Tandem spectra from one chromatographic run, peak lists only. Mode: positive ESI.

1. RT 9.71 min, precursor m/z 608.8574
S (>50%): 200.9507
M (10-50%): 137.0535, 197.9749, 201.0424, 226.9547, 227.9544, 270.8400, 336.9288, 378.8980, 605.4067

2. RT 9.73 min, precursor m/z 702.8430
S (>50%): 226.9503
M (10-50%): 158.9620, 228.9499, 294.9365, 362.9245
W (<10%): 227.0440, 363.9363, 430.9156, 430.9752, 431.9192

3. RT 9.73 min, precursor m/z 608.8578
S (>50%): 200.9513
M (10-50%): 226.9537, 268.9429, 336.9293
W (<10%): 158.9613, 174.9381, 202.9853, 229.9077, 267.9677, 447.9291

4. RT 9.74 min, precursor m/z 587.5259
S (>50%): 158.9613, 200.9546, 226.9553, 336.9269
M (10-50%): 219.0609, 263.2002, 268.9394, 337.8591, 404.9152, 472.8994

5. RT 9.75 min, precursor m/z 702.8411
S (>50%): 226.9506
M (10-50%): 158.9624, 362.9259
W (<10%): 227.9565, 242.9268, 253.8728, 294.9360, 363.9370, 430.9068, 566.8787

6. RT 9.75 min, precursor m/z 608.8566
S (>50%): 200.9538, 336.9258, 404.9207
M (10-50%): 158.9645, 226.9497, 249.1480, 268.9392, 362.9203, 405.9210, 447.8870

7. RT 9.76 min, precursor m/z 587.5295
S (>50%): 158.9629, 200.9511, 226.9508
M (10-50%): 90.9762, 206.9588, 231.1012, 265.9615, 336.9297, 497.3966, 520.2585

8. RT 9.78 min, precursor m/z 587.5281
S (>50%): 158.9637, 200.9538, 226.9522, 229.0101, 261.0390, 336.9243, 366.9115, 391.3216, 473.8274, 517.4450

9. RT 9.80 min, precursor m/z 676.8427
S (>50%): 336.9280, 404.9167
M (10-50%): 200.9544, 226.9497, 270.9754, 401.9407, 406.9572, 472.9039, 540.8891, 618.2737

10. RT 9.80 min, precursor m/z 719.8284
S (>50%): 226.9513
M (10-50%): 158.9656, 174.9480, 200.9511, 243.9407, 336.9294, 379.9073, 391.3219, 446.8936, 462.8792

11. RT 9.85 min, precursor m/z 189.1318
S (>50%): 134.0958, 149.1200
M (10-50%): 108.9054, 133.0844, 135.0962, 148.1083, 150.1217, 159.0947, 160.1129, 175.1254

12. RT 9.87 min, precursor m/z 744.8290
S (>50%): 336.9275
M (10-50%): 158.9629, 200.9503, 226.9521, 265.9645, 363.9404, 404.9156, 430.9227, 472.8956, 566.8996

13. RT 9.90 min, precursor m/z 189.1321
S (>50%): 134.0970
M (10-50%): 119.9750, 133.8959, 145.0769, 149.1207, 150.1252, 159.0916, 160.1077, 174.1180, 189.1343

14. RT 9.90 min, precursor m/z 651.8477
S (>50%): 226.9509, 243.9395
M (10-50%): 297.1321, 336.9231, 352.8704, 403.9429, 472.9023, 538.9256, 541.8077, 588.3345

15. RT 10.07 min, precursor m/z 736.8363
S (>50%): 226.9513
M (10-50%): 268.9329, 323.0490, 362.9207, 379.3305, 430.9047, 463.8590, 466.8986, 505.8923, 533.8736

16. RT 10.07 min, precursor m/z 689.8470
S (>50%): 226.9503
M (10-50%): 200.9497, 261.1475, 265.9620, 352.8983, 362.9315, 420.8880, 430.9177, 540.9066, 566.8848

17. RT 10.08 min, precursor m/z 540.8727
S (>50%): 200.9511
M (10-50%): 158.9655, 158.9911, 197.9709, 226.9526, 265.9604, 294.9477, 336.9298, 366.9134, 390.3389

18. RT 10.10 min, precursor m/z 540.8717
S (>50%): 200.9506
M (10-50%): 129.9876, 133.9809, 158.9632, 225.0868, 226.9474, 243.9387, 301.1519, 310.9191, 447.3138

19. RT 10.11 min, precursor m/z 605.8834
S (>50%): 200.9501
M (10-50%): 129.9878, 146.9813, 174.9379, 197.9729, 226.9498, 265.9609, 336.9254, 429.1134, 603.8817

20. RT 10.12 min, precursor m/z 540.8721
S (>50%): 200.9520
M (10-50%): 158.9634, 197.9755, 204.0717, 226.9461
W (<10%): 133.9811, 135.0061, 237.9709, 353.1583, 395.2228

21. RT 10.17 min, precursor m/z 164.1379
S (>50%): 134.0956, 135.1045
M (10-50%): 107.0773, 120.0817, 121.0886, 136.1117, 148.1135, 149.1197
W (<10%): 106.0703, 123.0928

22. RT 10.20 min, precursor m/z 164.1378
S (>50%): 134.0955, 135.1039
M (10-50%): 120.0797, 122.0927, 136.1063, 148.1126, 149.1207, 164.1410
W (<10%): 132.0755, 146.0881

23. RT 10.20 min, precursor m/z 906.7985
S (>50%): 430.9122
M (10-50%): 158.9654, 226.9474, 276.8317, 294.9405, 362.9261, 498.8969, 533.1501, 566.8873, 635.8939

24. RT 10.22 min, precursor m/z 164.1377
S (>50%): 134.0959, 135.1033
M (10-50%): 120.0808, 121.0886, 136.1050, 148.1098, 149.1183
W (<10%): 119.0694, 122.0806, 147.0799

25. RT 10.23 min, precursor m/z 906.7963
S (>50%): 226.9491, 362.9255, 430.9115
M (10-50%): 294.9320, 431.9222, 498.8965, 499.8945, 566.8849, 634.8640, 903.5374

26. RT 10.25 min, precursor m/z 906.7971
S (>50%): 362.9255, 430.9103, 498.9030
M (10-50%): 158.9629, 226.9501, 227.9565, 294.9379, 566.8907, 634.8693, 798.5784

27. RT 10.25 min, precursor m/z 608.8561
S (>50%): 200.9492
M (10-50%): 129.9846, 158.9651, 201.9580, 226.9517, 265.9569, 268.9608, 336.9183, 337.8590, 372.9504

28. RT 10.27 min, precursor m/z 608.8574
S (>50%): 265.9638, 336.9286
M (10-50%): 200.9516, 226.9516, 283.2609, 362.9291, 404.9182, 430.9095, 474.9152, 547.3168

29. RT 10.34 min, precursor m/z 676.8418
S (>50%): 200.9516, 226.9503, 336.9241
M (10-50%): 158.9620, 265.9622, 336.9663, 390.8935, 393.2973, 404.9175, 498.9018

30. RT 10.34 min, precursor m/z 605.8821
S (>50%): 200.9506, 226.9518
M (10-50%): 158.9606, 211.0900, 227.9560, 265.9627, 268.9587, 336.9245, 362.9102, 375.2090

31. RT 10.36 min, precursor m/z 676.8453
S (>50%): 336.9282, 404.9136, 472.8992
M (10-50%): 129.9938, 200.9545, 216.9248, 226.9492, 265.9622, 337.9288, 401.9291

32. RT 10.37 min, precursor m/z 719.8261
S (>50%): 158.9624, 226.9548, 362.9211
M (10-50%): 200.9479, 294.9319, 311.9280, 336.9296, 373.1505, 378.9188, 411.8933

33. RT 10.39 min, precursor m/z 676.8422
S (>50%): 336.9276, 472.9030
M (10-50%): 200.9491, 226.9514, 265.9629, 270.9766, 345.1446, 362.9237, 404.9117, 540.8881

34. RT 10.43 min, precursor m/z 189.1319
S (>50%): 134.0983, 149.1186
M (10-50%): 118.9679, 119.9707, 121.0871, 144.0791, 150.1214, 160.1178, 173.0923, 173.1063

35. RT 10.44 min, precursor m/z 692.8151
S (>50%): 226.9514
M (10-50%): 158.9644, 200.9499, 216.9234, 265.9643, 352.8961, 362.9251, 379.9164, 514.8938, 689.5388

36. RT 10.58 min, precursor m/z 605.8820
S (>50%): 200.9516
M (10-50%): 129.9868, 158.9641, 197.9782, 209.0825, 226.9503, 265.9608, 333.1634, 336.9276, 375.9459

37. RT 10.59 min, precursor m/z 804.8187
S (>50%): 158.9649, 226.9502
M (10-50%): 294.9402, 310.9297, 362.9286, 379.9363, 430.9099, 498.9008, 692.8413, 737.4937

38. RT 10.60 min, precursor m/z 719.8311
S (>50%): 226.9503
M (10-50%): 158.9607, 200.9568, 362.9165, 379.9106, 402.9403, 430.9177, 447.9003, 498.9158, 515.8914

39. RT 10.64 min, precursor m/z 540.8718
S (>50%): 200.9518
M (10-50%): 107.9649, 158.9680, 205.0796, 226.9514, 232.0890, 249.1579, 336.9239, 387.1817, 403.3157

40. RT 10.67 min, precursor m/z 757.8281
S (>50%): 226.9501
M (10-50%): 202.0481, 362.9335, 404.9122, 430.9096, 488.8682, 540.8748, 557.8746, 718.8468, 744.8658

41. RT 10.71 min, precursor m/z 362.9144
S (>50%): 158.9639
M (10-50%): 90.9753, 149.1174, 226.9522, 230.0568, 240.0523, 346.1994, 360.3455
W (<10%): 123.1213, 232.0628

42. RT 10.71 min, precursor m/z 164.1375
S (>50%): 134.0956, 135.1043
M (10-50%): 120.0790, 136.1066, 149.1191, 164.1409
W (<10%): 121.0884, 131.0807, 146.0951, 148.1131

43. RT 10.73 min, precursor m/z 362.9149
S (>50%): 158.9630
M (10-50%): 90.9800, 226.9494, 230.0565, 232.0565, 240.0538, 242.0541, 286.8049
W (<10%): 215.0353, 361.1427

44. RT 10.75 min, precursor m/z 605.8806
S (>50%): 200.9518, 226.9481
M (10-50%): 129.9885, 158.9602, 168.9985, 197.9770, 198.9554, 265.9652, 336.9200, 603.3887

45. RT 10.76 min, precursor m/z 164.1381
S (>50%): 134.0961, 135.1032
M (10-50%): 136.1116, 148.1115, 149.1197, 164.1398
W (<10%): 107.0916, 120.0817, 132.0804, 146.0924

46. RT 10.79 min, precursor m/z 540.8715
S (>50%): 200.9528
M (10-50%): 112.9193, 129.9887, 132.9859, 158.9644, 227.9603, 265.9623, 267.9654, 293.1908, 538.3545

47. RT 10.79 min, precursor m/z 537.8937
S (>50%): 200.9509
M (10-50%): 129.9883, 158.9660, 197.9731, 226.9536, 265.9689, 379.9174, 401.2806, 535.3287, 536.3217

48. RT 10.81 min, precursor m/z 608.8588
S (>50%): 200.9512, 336.9268, 404.9157
M (10-50%): 129.9859, 226.9522, 242.9274, 265.9611, 472.8905, 566.8897, 607.2225

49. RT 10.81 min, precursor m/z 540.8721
S (>50%): 200.9510
M (10-50%): 129.9900, 135.0043, 136.0116, 158.9656, 161.0159, 226.9495, 243.9490, 362.9272, 378.9230

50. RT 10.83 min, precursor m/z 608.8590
S (>50%): 200.9510
M (10-50%): 158.9655, 174.9327, 226.9467
W (<10%): 129.9891, 185.1132, 265.9633, 270.9800, 311.9288, 379.9196

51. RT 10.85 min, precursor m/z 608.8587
S (>50%): 200.9493, 336.9270
M (10-50%): 158.9618, 226.9536, 265.9627, 270.9814, 294.9342, 384.8553, 401.9460, 404.9196

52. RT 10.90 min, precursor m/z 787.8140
S (>50%): 226.9500
M (10-50%): 200.9506, 242.9252, 243.9379, 310.9081, 362.9299, 378.8962, 379.9190, 446.8906, 447.9180

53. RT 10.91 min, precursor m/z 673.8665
S (>50%): 200.9522, 226.9522, 265.9608
M (10-50%): 158.9691, 219.1058, 291.1463, 336.9251, 336.9907, 377.1334, 404.9206

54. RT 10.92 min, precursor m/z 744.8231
S (>50%): 404.9203, 469.9308, 472.9044
M (10-50%): 158.9617, 226.9489, 336.9291, 362.9308, 401.9344, 430.9163, 537.9060

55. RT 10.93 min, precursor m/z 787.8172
S (>50%): 226.9506
M (10-50%): 158.9632, 200.9521, 227.9551, 311.9310, 336.9366, 362.9279, 401.9441, 430.9156, 447.8969

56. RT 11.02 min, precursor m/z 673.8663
S (>50%): 226.9522, 265.9632
M (10-50%): 129.9903, 132.9879, 158.9634, 175.0358, 200.9524, 216.9221, 333.0918, 336.9267

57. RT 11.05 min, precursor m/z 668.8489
S (>50%): 226.9503
M (10-50%): 226.9004, 268.9659, 294.9360, 362.9297, 394.9014, 430.9076, 566.8830, 634.8732, 647.7578

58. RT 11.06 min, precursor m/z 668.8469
S (>50%): 226.9510, 430.9128
M (10-50%): 176.9764, 177.0929, 294.9406, 362.9271, 378.9050, 411.9180, 498.9007, 634.8757

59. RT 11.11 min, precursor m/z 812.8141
S (>50%): 226.9509
M (10-50%): 265.9548, 336.9268, 404.9153, 469.9264, 472.9074, 537.8983, 540.8975, 605.9060, 676.8690

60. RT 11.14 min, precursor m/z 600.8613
S (>50%): 226.9528, 362.9244
M (10-50%): 158.9668, 217.0865, 265.9546, 268.9424, 294.9390, 375.2186, 430.9157, 566.8992

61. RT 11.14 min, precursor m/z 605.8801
S (>50%): 200.9525, 226.9529, 265.9616
M (10-50%): 107.9691, 158.9656, 197.9691, 298.9227, 353.9224, 362.9254, 446.9242

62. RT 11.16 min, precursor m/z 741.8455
S (>50%): 226.9511, 265.9608
M (10-50%): 158.9603, 200.9505, 294.9366, 336.9303, 362.9335, 401.9365, 430.9144, 469.9202

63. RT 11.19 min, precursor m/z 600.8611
S (>50%): 226.9522
M (10-50%): 158.9657, 242.9218, 302.9524, 362.9262, 395.0269, 399.1671, 430.9105, 431.9266, 501.2058

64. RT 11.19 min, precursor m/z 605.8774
S (>50%): 226.9512, 265.9648, 336.9284
M (10-50%): 200.9516, 266.9657, 362.9289, 401.9413, 404.9184, 472.9008, 505.8815

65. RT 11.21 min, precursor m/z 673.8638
S (>50%): 200.9510, 226.9492, 336.9272
M (10-50%): 129.9922, 158.9660, 227.9569, 265.9625, 362.9234, 378.9148, 404.9261

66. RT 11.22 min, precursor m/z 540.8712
S (>50%): 200.9510
M (10-50%): 107.9662, 129.9851, 134.9991, 158.9615, 197.9776, 203.0995, 226.9450, 282.2851, 336.9839

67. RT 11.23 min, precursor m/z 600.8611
S (>50%): 226.9498, 430.9053
M (10-50%): 90.9786, 158.9666, 294.9311, 324.1466, 362.9236, 371.1715, 566.8782, 567.8884

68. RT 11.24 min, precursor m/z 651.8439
S (>50%): 226.9494, 243.9369
M (10-50%): 129.9932, 158.9621, 177.0839, 237.1047, 242.9217, 367.2023, 443.8844, 489.8689

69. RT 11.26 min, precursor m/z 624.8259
S (>50%): 226.9491
M (10-50%): 158.9637, 200.9502, 201.9592, 216.9250, 217.0805, 265.9637, 362.9280, 404.9248, 502.8623

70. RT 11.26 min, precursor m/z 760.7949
S (>50%): 226.9507
M (10-50%): 135.0128, 158.9605, 216.9199, 218.9137, 336.9320, 352.8863, 404.9194, 420.8856, 540.8895

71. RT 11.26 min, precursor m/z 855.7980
S (>50%): 226.9521
M (10-50%): 242.9226, 242.9486, 362.9285, 375.9467, 430.9148, 446.8890, 447.9072, 634.8806, 796.8309

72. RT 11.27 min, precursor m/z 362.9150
S (>50%): 158.9649
M (10-50%): 134.1011, 156.1713, 176.9870, 226.9514, 230.0627, 231.0532, 232.0556, 240.0610, 361.2771

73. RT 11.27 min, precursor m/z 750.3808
S (>50%): 709.3797
M (10-50%): 226.9519, 710.3810, 711.3823
W (<10%): 158.9651, 200.9468, 216.9251, 244.9289, 447.9047, 712.3830

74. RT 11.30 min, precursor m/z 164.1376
S (>50%): 134.0970, 135.1045
M (10-50%): 120.0798, 121.0886, 136.1079, 148.1151, 149.1204
W (<10%): 95.0723, 108.0767, 134.1221

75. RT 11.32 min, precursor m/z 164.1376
S (>50%): 134.0974, 135.1035
M (10-50%): 120.0792, 136.1111, 148.1114, 149.1198, 164.1407
W (<10%): 107.0750, 134.9343, 150.1204

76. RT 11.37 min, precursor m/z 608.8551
S (>50%): 265.9627, 336.9247
M (10-50%): 138.0640, 158.9662, 200.9493, 226.9521, 268.9395, 362.9272, 404.9120, 430.9298

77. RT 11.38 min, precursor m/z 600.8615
S (>50%): 226.9516, 430.9129
M (10-50%): 158.9635, 216.9175, 243.9366, 294.9395, 325.1889, 326.9066, 362.9251, 363.9478

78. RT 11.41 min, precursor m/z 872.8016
S (>50%): 226.9503
M (10-50%): 158.9651, 217.0918, 362.9238, 430.9156, 566.8824, 568.9133, 702.8702, 770.8889, 830.8533

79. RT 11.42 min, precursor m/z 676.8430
S (>50%): 336.9265, 404.9156
M (10-50%): 158.9624, 200.9501, 226.9517, 265.9607, 294.9339, 362.9258, 447.9044, 472.9033

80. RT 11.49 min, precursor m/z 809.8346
S (>50%): 226.9478
M (10-50%): 265.9608, 336.9291, 401.9377, 430.9119, 469.9250, 472.9127, 498.8963, 566.8818, 582.9026

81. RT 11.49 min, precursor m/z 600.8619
S (>50%): 226.9537, 430.9163, 498.9022
M (10-50%): 129.9917, 158.9638, 227.9474, 294.9355, 362.9212, 363.9283, 566.8732

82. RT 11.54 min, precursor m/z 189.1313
S (>50%): 134.0970
M (10-50%): 124.0724, 135.0976, 149.1189, 150.1249, 173.1037, 174.1169
W (<10%): 121.0869, 133.0289, 160.1175

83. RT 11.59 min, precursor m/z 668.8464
S (>50%): 226.9501, 362.9283
M (10-50%): 158.9664, 200.9481, 311.1497, 430.9145, 431.9059, 498.9041, 566.8829, 634.8793

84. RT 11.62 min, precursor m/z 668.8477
S (>50%): 226.9496, 362.9243
M (10-50%): 158.9653, 227.9479, 243.9364, 430.9107, 431.9197, 498.9066, 566.8920, 634.8884

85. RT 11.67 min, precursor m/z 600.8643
S (>50%): 226.9512, 362.9275, 430.9162
M (10-50%): 158.9648, 294.9471, 317.2674, 394.9157, 431.9131, 498.8984, 566.9022

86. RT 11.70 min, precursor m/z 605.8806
S (>50%): 200.9510
M (10-50%): 129.9865, 130.9872, 158.9626, 197.9780, 226.9538, 228.9520, 265.9623, 336.9269, 603.4324

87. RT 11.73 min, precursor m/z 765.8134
S (>50%): 226.9736
M (10-50%): 158.9751, 184.0913, 242.9496, 272.0088, 294.9579, 362.9589, 498.9588, 563.1190, 764.2948

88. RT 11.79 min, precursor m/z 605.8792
S (>50%): 200.9521, 265.9618
M (10-50%): 123.0467, 129.9907, 226.9526, 226.9850, 270.9745, 301.2123, 336.9242, 362.9404

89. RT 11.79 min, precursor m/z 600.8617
S (>50%): 226.9513
M (10-50%): 158.9646, 200.9516, 259.9088, 264.9251, 265.9595, 286.9107, 336.2274, 362.9276, 430.9170

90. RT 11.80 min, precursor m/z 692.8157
S (>50%): 226.9517
M (10-50%): 158.9638, 200.9524, 216.9184, 243.9379, 265.9609, 329.2466, 336.9245, 352.8975, 473.3994

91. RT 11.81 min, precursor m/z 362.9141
S (>50%): 158.9638
M (10-50%): 90.9781, 148.1111, 212.1104, 226.9489, 230.0614, 232.0584, 240.0640, 242.0539, 335.1626

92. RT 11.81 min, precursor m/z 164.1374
S (>50%): 134.0976, 135.1040
M (10-50%): 91.0592, 119.0747, 120.0803, 136.1099, 148.1108, 149.1195
W (<10%): 106.0623, 151.0977

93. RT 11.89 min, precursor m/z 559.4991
S (>50%): 158.9627, 226.9493
M (10-50%): 216.9196, 227.9533, 276.9304, 298.9285, 413.8377, 427.2193, 434.8792, 554.3537

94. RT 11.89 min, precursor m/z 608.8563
S (>50%): 200.9501, 336.9276
M (10-50%): 135.0010, 226.9498, 265.9608, 311.9287, 404.9091, 430.9115, 472.8977, 540.9086

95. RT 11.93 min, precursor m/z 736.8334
S (>50%): 226.9493
M (10-50%): 158.9632, 159.9640, 227.9562, 294.9282, 362.9268, 430.9174, 498.9118, 537.8995, 634.8776

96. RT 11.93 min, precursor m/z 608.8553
S (>50%): 200.9498, 265.9595, 336.9245
M (10-50%): 106.9516, 158.9630, 226.9462, 270.9722, 362.9235, 407.0158, 472.8971

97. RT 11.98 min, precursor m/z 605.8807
S (>50%): 200.9693, 226.9724
M (10-50%): 158.9813, 197.9973, 265.9877, 268.0565, 323.2566, 335.1692, 336.9647, 362.9549

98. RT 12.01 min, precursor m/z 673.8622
S (>50%): 200.9524, 226.9510, 265.9629, 336.9268
M (10-50%): 129.9880, 135.0011, 158.9616, 266.9652, 362.9204, 525.1497

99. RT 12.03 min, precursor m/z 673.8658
S (>50%): 200.9512, 226.9511
M (10-50%): 129.9926, 158.9652, 239.9589, 265.9604, 336.9282, 475.9482, 650.4056, 671.6494

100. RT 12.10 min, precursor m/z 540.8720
S (>50%): 200.9513
M (10-50%): 135.0031, 158.9645, 201.9545, 226.9512, 244.9572, 265.9665, 270.9675, 405.1487
W (<10%): 146.9843

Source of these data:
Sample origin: Acropora yongei
Acquired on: maXis
Material: coral tissue extract
Method: C18 UPLC, positive ESI, maXis Q-TOF
Extract: 70% methanol
Project: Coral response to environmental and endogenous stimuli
